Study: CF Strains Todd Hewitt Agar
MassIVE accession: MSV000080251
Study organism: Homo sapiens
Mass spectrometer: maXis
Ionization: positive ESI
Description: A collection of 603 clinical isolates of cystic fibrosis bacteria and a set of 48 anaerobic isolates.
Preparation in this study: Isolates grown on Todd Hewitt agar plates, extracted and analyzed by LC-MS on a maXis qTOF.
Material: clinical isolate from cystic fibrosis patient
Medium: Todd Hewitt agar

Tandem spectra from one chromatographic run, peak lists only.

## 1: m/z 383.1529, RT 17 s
[134.0316, 7], [140.0813, 16], [176.0823, 7], [191.0943, 11], [200.0589, 6],
[203.0718, 100], [204.0742, 12], [214.0278, 8], [219.1060, 6], [254.1366, 7]

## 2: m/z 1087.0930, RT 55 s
[166.0872, 18], [235.1131, 6], [386.2315, 6], [408.2067, 6], [513.6115, 6],
[920.0323, 6], [921.8602, 10], [922.0109, 100], [923.0167, 25], [923.9841, 9]

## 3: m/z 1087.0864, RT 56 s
[111.0834, 5], [120.0881, 5], [166.0859, 16], [283.1360, 5], [365.1118, 4],
[430.1699, 4], [676.0018, 5], [922.0092, 100], [923.0122, 33], [924.0122, 8]

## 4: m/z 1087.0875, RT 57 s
[120.0842, 12], [166.0841, 24], [205.0979, 11], [269.1400, 8], [423.2435, 7],
[465.1932, 8], [871.5922, 8], [922.0092, 100], [923.0096, 29], [924.0195, 8]

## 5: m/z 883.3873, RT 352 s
[211.0626, 15], [373.0857, 14], [413.1217, 12], [453.1882, 100], [454.1894, 28],
[457.0021, 13], [623.2178, 13], [628.5244, 15], [763.2767, 14], [803.1126, 17]

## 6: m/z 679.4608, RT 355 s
[115.0382, 14], [121.0617, 13], [149.0116, 15], [235.1317, 13], [269.1763, 13],
[285.9325, 14], [299.2201, 15], [435.2124, 14], [494.9395, 15], [679.4609, 100]

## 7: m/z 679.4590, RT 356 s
[121.1032, 8], [129.1045, 8], [149.0154, 9], [176.0673, 8], [245.0307, 8],
[260.0796, 8], [402.2283, 9], [453.1979, 8], [490.3414, 9], [679.4578, 100]

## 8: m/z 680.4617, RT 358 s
[200.0392, 21], [239.1354, 19], [245.1395, 20], [340.9960, 20], [375.1964, 20],
[437.1858, 20], [587.8726, 25], [593.1284, 19], [658.7110, 19], [680.4581, 100]

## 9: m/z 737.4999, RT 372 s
[116.0725, 15], [175.1323, 16], [206.0645, 18], [319.2270, 17], [325.2148, 14],
[437.1920, 28], [437.2492, 14], [438.2070, 19], [661.0865, 15], [737.4982, 100]

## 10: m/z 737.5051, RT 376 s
[131.0020, 12], [236.8967, 13], [327.0311, 12], [383.2137, 11], [409.1714, 16],
[410.2498, 19], [431.9379, 13], [437.1878, 38], [439.1858, 16], [737.4976, 100]

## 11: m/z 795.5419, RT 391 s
[149.0130, 13], [166.9792, 14], [167.2157, 13], [228.1307, 15], [301.0797, 14],
[419.2414, 14], [442.2826, 14], [456.0040, 13], [679.7548, 13], [795.5387, 100]

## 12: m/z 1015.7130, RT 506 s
[353.2644, 6], [369.2448, 4], [414.2665, 4], [519.2661, 4], [685.4346, 100],
[686.1655, 4], [686.4421, 48], [686.5443, 8], [687.4450, 15], [704.4518, 4]

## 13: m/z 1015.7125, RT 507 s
[350.9762, 3], [353.2662, 5], [425.0660, 3], [589.5181, 3], [595.2952, 3],
[636.9505, 3], [669.1150, 3], [685.4373, 100], [686.4362, 48], [687.4405, 23]

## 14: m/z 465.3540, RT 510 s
[65.9573, 9], [102.0910, 17], [180.2223, 9], [267.2747, 9], [311.2936, 55],
[312.2961, 9], [328.3152, 25], [353.2207, 15], [368.3524, 92], [465.3513, 100]

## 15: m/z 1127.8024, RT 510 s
[194.0898, 2], [446.1874, 2], [462.4065, 2], [463.2902, 2], [465.3543, 100],
[466.3560, 28], [466.4258, 2], [466.6568, 2], [467.3607, 9], [468.4456, 10]

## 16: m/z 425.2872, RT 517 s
[109.0791, 14], [189.0165, 11], [224.0535, 10], [227.0690, 11], [243.0030, 13],
[246.9857, 10], [266.8783, 10], [330.9831, 12], [368.3510, 11], [425.2904, 100]

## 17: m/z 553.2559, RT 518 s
[87.0464, 19], [133.0872, 14], [298.8795, 14], [459.4318, 14], [510.3011, 14],
[531.8136, 18], [550.6311, 20], [551.5317, 17], [551.6262, 25], [553.2585, 100]

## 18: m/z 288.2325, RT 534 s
[147.0688, 11], [174.0577, 11], [175.0621, 35], [186.0540, 30], [245.1731, 11],
[258.1824, 12], [259.1953, 22], [272.2039, 45], [273.2130, 17], [288.2311, 100]

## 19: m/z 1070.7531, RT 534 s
[206.1600, 14], [221.1733, 32], [236.1614, 14], [250.1783, 69], [266.1701, 17],
[362.3019, 19], [408.3071, 48], [409.3091, 20], [685.4358, 100], [686.4444, 30]

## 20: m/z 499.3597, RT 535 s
[132.0989, 9], [134.0159, 12], [185.8894, 11], [191.0061, 14], [204.1457, 9],
[316.1411, 15], [375.1394, 13], [461.2537, 11], [497.4859, 12], [499.3599, 100]

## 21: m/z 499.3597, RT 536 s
[149.0592, 9], [151.1440, 10], [185.0745, 12], [186.0874, 13], [214.2196, 11],
[299.1618, 11], [366.1647, 10], [483.5339, 9], [497.2765, 10], [499.3593, 100]

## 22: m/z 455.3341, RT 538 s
[122.1029, 9], [159.1185, 8], [176.0648, 7], [180.0864, 8], [218.1303, 12],
[224.0150, 8], [301.2150, 14], [377.9785, 7], [381.3755, 7], [455.3330, 100]

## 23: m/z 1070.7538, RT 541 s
[221.1750, 29], [236.1652, 23], [250.1788, 73], [266.1697, 21], [406.3270, 24],
[408.3033, 43], [409.3205, 17], [411.3083, 27], [685.4354, 100], [686.4352, 60]

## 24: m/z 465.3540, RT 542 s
[120.9830, 13], [147.1190, 14], [167.1495, 12], [198.9669, 12], [291.0988, 15],
[340.8754, 13], [368.3453, 20], [463.2860, 17], [463.3779, 12], [465.3540, 100]

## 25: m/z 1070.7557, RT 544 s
[221.1944, 21], [250.1768, 29], [266.1761, 20], [362.3198, 17], [406.3281, 100],
[407.3304, 32], [408.3110, 15], [411.3041, 49], [685.4330, 54], [686.4349, 43]

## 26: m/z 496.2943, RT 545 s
[80.9511, 11], [124.1343, 10], [142.0752, 10], [159.0757, 15], [161.0980, 11],
[181.9424, 10], [261.1547, 10], [334.9551, 10], [494.5057, 10], [496.2939, 100]

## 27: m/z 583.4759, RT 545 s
[81.0692, 11], [102.0904, 26], [124.1254, 12], [189.0820, 11], [311.2949, 31],
[328.3152, 12], [337.9597, 13], [368.3501, 100], [369.3567, 48], [583.4744, 13]

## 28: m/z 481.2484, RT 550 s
[119.0730, 13], [163.1052, 11], [165.1299, 11], [213.1299, 10], [253.1315, 10],
[382.3662, 10], [425.1843, 13], [426.1900, 18], [468.4670, 11], [481.2516, 100]

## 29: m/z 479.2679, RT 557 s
[99.0280, 15], [232.1230, 11], [291.0743, 10], [342.0464, 10], [365.2019, 13],
[386.7939, 10], [407.2148, 11], [461.7264, 10], [476.5681, 10], [479.2683, 100]

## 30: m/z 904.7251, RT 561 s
[87.0445, 14], [237.1691, 12], [242.2820, 100], [243.2887, 14], [323.1100, 15],
[608.4035, 17], [663.4537, 43], [664.4522, 14], [666.6845, 12], [686.4259, 13]

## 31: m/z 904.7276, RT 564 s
[233.1754, 16], [242.2849, 100], [243.2842, 16], [362.7673, 13], [685.4348, 15],
[736.4905, 21], [740.5253, 13], [741.5176, 21], [763.5093, 19], [904.7182, 15]

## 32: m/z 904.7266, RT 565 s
[163.1177, 15], [241.1008, 15], [241.1749, 15], [242.2838, 100], [243.2891, 20],
[607.3889, 16], [663.4468, 21], [697.4785, 17], [740.5139, 15], [762.4926, 13]

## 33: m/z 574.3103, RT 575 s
[109.1040, 14], [110.0717, 12], [271.1693, 13], [291.0748, 23], [403.2050, 35],
[417.1950, 13], [445.1933, 21], [537.3099, 100], [543.2648, 25], [574.3176, 15]

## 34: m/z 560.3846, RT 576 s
[197.0338, 23], [243.8528, 16], [253.0016, 15], [296.8210, 16], [347.1361, 39],
[403.1994, 100], [404.2108, 22], [459.2590, 29], [460.2710, 29], [487.4053, 16]

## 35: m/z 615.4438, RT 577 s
[89.0591, 11], [197.0365, 11], [227.0869, 12], [297.1327, 13], [371.2294, 10],
[533.3136, 11], [539.3492, 11], [612.4137, 12], [613.5335, 11], [615.4454, 100]

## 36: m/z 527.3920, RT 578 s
[120.0836, 11], [157.1185, 7], [176.1121, 7], [184.8973, 12], [257.2723, 9],
[261.1385, 7], [417.2206, 7], [423.2534, 7], [525.2855, 9], [527.3907, 100]

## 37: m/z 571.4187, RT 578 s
[86.0956, 8], [117.0167, 12], [132.1009, 8], [144.0773, 9], [193.1576, 8],
[208.9307, 8], [403.2672, 8], [554.4252, 8], [569.4510, 11], [571.4149, 100]

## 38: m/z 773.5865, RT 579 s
[110.0690, 9], [117.0941, 8], [200.1180, 9], [219.1714, 28], [551.3245, 10],
[607.3901, 10], [614.0358, 8], [663.4501, 10], [771.4871, 13], [773.5876, 100]

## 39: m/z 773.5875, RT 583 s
[219.1731, 44], [220.1766, 21], [260.1697, 11], [329.2462, 10], [369.8027, 11],
[372.2342, 11], [403.2582, 11], [502.6694, 12], [551.4998, 13], [773.5883, 100]

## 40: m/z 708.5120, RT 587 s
[495.2619, 54], [496.2638, 19], [551.3275, 88], [552.3312, 39], [607.3917, 100],
[607.4675, 14], [608.3978, 36], [663.4548, 91], [664.4594, 46], [665.4526, 15]

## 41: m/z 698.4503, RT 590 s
[87.0452, 13], [88.0488, 13], [115.0807, 11], [145.0881, 12], [229.1374, 14],
[232.9689, 12], [261.1697, 13], [287.1805, 16], [553.5110, 14], [698.4442, 100]

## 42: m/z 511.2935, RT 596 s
[83.0864, 14], [89.0629, 15], [146.1201, 14], [179.1167, 14], [184.8879, 25],
[253.1030, 17], [371.1570, 21], [373.1512, 14], [442.4082, 19], [511.2951, 100]

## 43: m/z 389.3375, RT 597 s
[121.0308, 18], [134.0571, 15], [149.0223, 100], [179.1749, 16], [227.0389, 18],
[242.8727, 16], [326.3303, 18], [341.1900, 14], [349.2982, 14], [387.1997, 30]

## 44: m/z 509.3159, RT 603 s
[97.1068, 10], [105.0721, 11], [133.0864, 10], [151.1194, 10], [274.2781, 10],
[281.2488, 12], [371.1556, 9], [377.2132, 10], [425.0001, 9], [509.3153, 100]

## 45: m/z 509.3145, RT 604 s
[56.9633, 13], [89.0599, 12], [200.1997, 13], [205.1181, 12], [275.1976, 12],
[320.1404, 14], [376.3336, 13], [377.2173, 15], [381.3249, 12], [509.3136, 100]

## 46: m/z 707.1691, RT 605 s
[301.0591, 23], [360.0380, 25], [373.1011, 23], [495.2607, 24], [496.2695, 25],
[551.3271, 24], [607.3880, 28], [608.3895, 29], [664.4489, 25], [707.1642, 100]

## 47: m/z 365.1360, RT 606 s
[140.8835, 64], [149.1295, 40], [154.0193, 100], [166.1634, 49], [168.1372, 77],
[183.1861, 73], [349.3244, 90]

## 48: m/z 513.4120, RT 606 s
[87.9779, 11], [89.0590, 8], [283.2705, 9], [309.2714, 8], [338.3358, 8],
[359.0434, 7], [380.6840, 9], [402.2318, 8], [457.2875, 14], [513.4103, 100]

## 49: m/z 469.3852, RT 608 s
[135.1201, 7], [137.1147, 7], [190.9048, 8], [195.0851, 7], [198.9861, 10],
[242.9531, 8], [297.2763, 8], [429.3837, 9], [467.3360, 10], [469.3852, 100]

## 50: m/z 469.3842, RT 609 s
[116.0528, 5], [143.0314, 7], [178.1675, 6], [254.2432, 15], [271.2700, 6],
[363.3234, 6], [426.0898, 6], [426.3689, 6], [467.3577, 5], [469.3831, 100]

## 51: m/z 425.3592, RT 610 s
[175.0398, 12], [185.8862, 13], [238.2077, 14], [243.2443, 13], [260.2395, 14],
[291.0438, 11], [337.2397, 11], [371.1523, 15], [423.2841, 12], [425.3592, 100]

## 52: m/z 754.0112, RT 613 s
[87.0425, 53], [131.0930, 35], [175.1345, 33], [200.1191, 84], [201.1317, 38],
[203.1270, 100], [258.1600, 38], [260.1629, 37], [554.3598, 36], [751.5281, 67]

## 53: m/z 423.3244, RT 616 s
[109.1019, 12], [175.0401, 11], [186.1685, 12], [201.1655, 11], [332.2646, 11],
[361.3075, 10], [407.2971, 13], [408.1586, 17], [421.3646, 10], [423.3257, 100]

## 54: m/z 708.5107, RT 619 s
[175.1295, 21], [200.9541, 16], [264.9980, 17], [551.3229, 24], [607.3984, 28],
[608.3914, 16], [658.4308, 16], [663.4537, 100], [664.4514, 35], [665.4534, 26]

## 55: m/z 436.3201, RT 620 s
[69.1033, 8], [176.0645, 11], [194.9980, 15], [212.9960, 8], [283.8818, 10],
[304.3028, 10], [380.2576, 12], [406.2288, 11], [406.2609, 9], [436.3192, 100]

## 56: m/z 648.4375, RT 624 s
[130.1555, 25], [132.1062, 27], [363.1713, 100], [364.1728, 42], [419.2305, 58],
[420.2288, 36], [475.2966, 33], [476.2954, 22], [645.3557, 20], [646.9330, 30]

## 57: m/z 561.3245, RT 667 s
[162.0480, 16], [176.0654, 18], [184.8849, 29], [200.9484, 17], [282.2823, 18],
[309.3206, 16], [310.3098, 25], [559.3861, 61], [559.5174, 100], [561.3259, 61]

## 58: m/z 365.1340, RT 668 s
[83.0953, 47], [87.0574, 53], [130.1614, 60], [132.9843, 56], [163.0567, 63],
[182.8955, 53], [183.1833, 52], [184.8904, 60], [324.3169, 49], [363.1992, 100]

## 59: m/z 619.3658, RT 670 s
[107.9711, 15], [164.9227, 17], [175.0307, 20], [176.0689, 18], [206.1013, 15],
[371.3288, 16], [392.1611, 15], [573.3611, 20], [617.4587, 20], [619.3616, 100]

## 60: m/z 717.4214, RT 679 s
[120.9607, 30], [175.1659, 22], [239.2302, 25], [313.2692, 26], [497.2757, 100],
[498.2862, 22], [577.4252, 20], [577.5172, 36], [578.5197, 32], [717.4304, 22]

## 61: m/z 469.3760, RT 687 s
[104.9740, 24], [162.0484, 13], [163.0517, 16], [198.9671, 23], [240.2218, 13],
[249.2119, 13], [287.1735, 100], [289.1741, 14], [466.4419, 17], [469.3790, 36]

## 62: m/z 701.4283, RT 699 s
[124.9327, 17], [175.0398, 21], [226.9483, 16], [243.9393, 15], [362.9297, 17],
[425.3232, 15], [437.8820, 15], [645.3651, 14], [698.9470, 24], [701.4317, 100]

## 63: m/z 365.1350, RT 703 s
[59.0052, 96], [162.0481, 100], [182.8821, 88], [183.1861, 86], [213.0136, 54],
[251.0450, 82], [312.3243, 72], [324.3584, 67], [358.4001, 91], [363.2411, 54]

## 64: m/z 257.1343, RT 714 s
[105.0475, 14], [146.0627, 21], [147.0701, 27], [161.0573, 15], [175.0624, 100],
[185.0956, 13], [186.0515, 23], [186.1003, 14], [188.0546, 17], [188.0784, 14]

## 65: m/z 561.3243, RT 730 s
[134.0824, 16], [135.0094, 16], [162.0484, 25], [217.0685, 17], [388.0464, 18],
[515.3202, 25], [557.4344, 27], [559.3829, 34], [559.5229, 34], [561.3249, 100]

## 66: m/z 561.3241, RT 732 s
[107.9708, 17], [135.0043, 14], [175.0184, 15], [226.9503, 23], [515.3149, 35],
[516.3144, 16], [517.3289, 15], [559.3789, 67], [559.5118, 40], [561.3239, 100]

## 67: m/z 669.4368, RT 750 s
[148.0390, 7], [158.9634, 7], [184.0318, 7], [226.9512, 9], [342.8967, 7],
[382.8557, 6], [557.5096, 7], [667.3956, 8], [667.5779, 7], [669.4382, 100]

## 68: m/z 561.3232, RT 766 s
[192.0425, 14], [230.9804, 15], [327.3466, 13], [356.4372, 13], [389.9077, 17],
[458.9747, 14], [559.3396, 16], [559.3795, 41], [559.5643, 13], [561.3231, 100]

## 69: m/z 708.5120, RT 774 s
[312.0504, 15], [495.2613, 50], [551.3305, 100], [552.3301, 32], [607.3884, 58],
[608.3918, 33], [609.3937, 24], [663.4503, 54], [664.4552, 33], [665.4580, 24]

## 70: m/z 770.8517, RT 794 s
[110.0946, 12], [111.0670, 13], [195.0087, 19], [226.9520, 100], [294.9388, 35],
[294.9744, 13], [362.9279, 36], [430.9134, 40], [498.8861, 15], [767.6158, 13]

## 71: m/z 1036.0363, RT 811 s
[115.0432, 15], [324.9706, 16], [625.9846, 17], [665.0014, 17], [738.0376, 15],
[842.8409, 15], [856.7374, 15], [873.6417, 15], [943.9911, 100], [944.9837, 16]
